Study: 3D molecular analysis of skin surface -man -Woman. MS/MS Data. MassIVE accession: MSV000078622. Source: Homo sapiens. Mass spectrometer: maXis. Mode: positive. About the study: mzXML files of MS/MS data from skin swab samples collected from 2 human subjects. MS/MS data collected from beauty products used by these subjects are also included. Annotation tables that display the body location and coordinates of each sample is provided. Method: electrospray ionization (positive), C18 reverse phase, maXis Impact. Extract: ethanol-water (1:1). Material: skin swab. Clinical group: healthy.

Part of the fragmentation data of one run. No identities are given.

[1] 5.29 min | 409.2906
409.2845 = 100
407.2353 = 28
338.1708 = 22
221.1569 = 20
268.2798 = 20
211.2008 = 19
253.1538 = 19
333.1288 = 18
389.2717 = 18
364.1620 = 18

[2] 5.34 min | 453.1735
453.1710 = 100
267.7162 = 17
160.9537 = 15
393.6894 = 14
451.1656 = 13
245.2191 = 13
414.2297 = 12
125.0958 = 11
269.1703 = 11
437.2749 = 11

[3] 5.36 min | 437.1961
437.1941 = 100
435.2704 = 14
223.1292 = 6
280.1953 = 6
223.2779 = 6
330.6707 = 6
343.1770 = 6
423.2755 = 5
245.1319 = 5
371.2327 = 5

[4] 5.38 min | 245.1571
243.1263 = 100
154.0907 = 86
159.0456 = 86
120.0619 = 81
205.0629 = 79
186.2273 = 78
130.9983 = 74
227.0881 = 71
243.1604 = 71
199.1251 = 69

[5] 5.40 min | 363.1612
363.1607 = 100
249.1484 = 60
196.8123 = 50
125.1357 = 48
163.0227 = 47
123.0475 = 42
199.1053 = 40
218.0044 = 39
289.2304 = 39
197.7878 = 38

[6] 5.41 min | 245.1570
163.1167 = 100
197.8550 = 100
132.9793 = 98
227.2025 = 98
143.9762 = 87
135.0064 = 85
238.0210 = 85
105.1263 = 81
236.1153 = 79
243.0703 = 79

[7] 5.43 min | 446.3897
446.3838 = 100
444.3652 = 99
330.6671 = 24
385.1445 = 23
388.1771 = 22
373.1176 = 21
382.2560 = 21
328.2831 = 21
359.2005 = 21
93.0948 = 20

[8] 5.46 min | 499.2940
166.0989 = 100
472.4953 = 99
376.1642 = 94
136.1720 = 90
109.1136 = 85
239.1391 = 73
330.0666 = 70
259.1700 = 69
200.0726 = 68
402.0804 = 68

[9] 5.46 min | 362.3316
360.3135 = 100
326.3112 = 66
243.1015 = 61
171.1142 = 53
173.1218 = 50
217.1416 = 47
260.1512 = 47
240.9468 = 46
314.1497 = 46
201.1468 = 45

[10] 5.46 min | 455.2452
455.2393 = 100
453.2622 = 14
453.3746 = 10
409.2306 = 10
109.1032 = 10
166.0886 = 9
453.2272 = 9
329.1020 = 9
437.2664 = 9
453.3384 = 9

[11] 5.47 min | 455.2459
302.1888 = 100
319.2455 = 98
223.0607 = 93
246.9358 = 93
265.1336 = 90
420.4900 = 90
341.2441 = 88
396.0418 = 88
342.9887 = 87
322.3964 = 83

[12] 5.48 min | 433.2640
237.1443 = 100
237.1837 = 60
277.1289 = 54
135.1197 = 52
321.1755 = 50
117.0736 = 46
355.1310 = 46
238.1531 = 45
372.2721 = 44
391.1464 = 44
